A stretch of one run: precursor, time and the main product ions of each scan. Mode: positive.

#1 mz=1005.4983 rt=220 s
ABUNDANT:
1005.497
LESS ABUNDANT:
230.112 776.396
LOW ABUNDANCE:
748.403 779.466 777.395 497.271 598.316 680.394 341.218 231.117 403.196 988.488 749.398

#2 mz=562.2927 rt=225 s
ABUNDANT:
263.138
LESS ABUNDANT:
120.080 226.154 536.284 70.065 264.141 129.101 373.223 217.133 326.169 166.086 169.133 389.217
LOW ABUNDANCE:
197.128

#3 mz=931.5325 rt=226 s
ABUNDANT:
316.186
LESS ABUNDANT:
197.128 708.397 708.896 931.533 169.133 317.189 717.402 717.902 765.441 610.337 764.937
LOW ABUNDANCE:
709.398 774.448

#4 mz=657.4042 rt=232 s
ABUNDANT:
360.196
LESS ABUNDANT:
263.142 361.200 199.147
LOW ABUNDANCE:
171.151 264.146 459.265 197.131 169.135 195.115 298.216 362.202 395.272 296.201

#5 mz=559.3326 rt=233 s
ABUNDANT:
185.169 86.098 244.098
LESS ABUNDANT:
213.163 72.083 322.193 358.142 435.280 228.139 200.143 548.365 305.166 186.171 216.102

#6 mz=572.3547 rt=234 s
ABUNDANT:
473.285
LESS ABUNDANT:
169.137 197.133 376.230 474.288 217.138 245.134 279.176 572.355 70.067
LOW ABUNDANCE:
126.057 120.083 377.233 360.199

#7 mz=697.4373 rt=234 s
ABUNDANT:
356.199 243.114
LESS ABUNDANT:
469.286 229.159 338.189 311.177 339.174 357.202 225.102 328.205 226.087 451.275
LOW ABUNDANCE:
244.116 86.098

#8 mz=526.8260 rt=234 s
ABUNDANT:
229.160
LESS ABUNDANT:
86.099 70.067 230.163 313.698 155.086
LOW ABUNDANCE:
441.773 410.258 342.209 523.346 393.232 240.163 169.137 183.152

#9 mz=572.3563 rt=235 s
ABUNDANT:
473.286
LESS ABUNDANT:
169.137 200.144 376.231 197.133 229.159 474.289 217.138 245.134 228.139 279.176 70.067 572.357
LOW ABUNDANCE:
120.083

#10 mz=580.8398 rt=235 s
ABUNDANT:
171.153 199.148 217.138
LESS ABUNDANT:
227.108 245.134 169.101 324.187 446.251 175.122 120.083 326.178 72.083 141.106 421.265

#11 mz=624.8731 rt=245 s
ABUNDANT:
622.024
LESS ABUNDANT:
169.132 623.027 197.128
LOW ABUNDANCE:
540.001 229.153 624.875 477.986 558.011 70.065 475.991 170.135 310.211 219.112

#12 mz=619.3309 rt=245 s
ABUNDANT:
219.148 120.080 247.142 540.002
LESS ABUNDANT:
217.132 227.101 326.169 351.200 245.127 460.745 169.096 220.152 558.013 204.134

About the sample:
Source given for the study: food metagenome
Instrument: maXis
Preparation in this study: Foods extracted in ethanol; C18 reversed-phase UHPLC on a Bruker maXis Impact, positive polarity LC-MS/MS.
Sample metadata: dose: 1x dilution; material: food; method: C18 RP-UHPLC, positive mode, maXis Impact; extract: ethanol
Dataset: FOOD Project - Plate 1
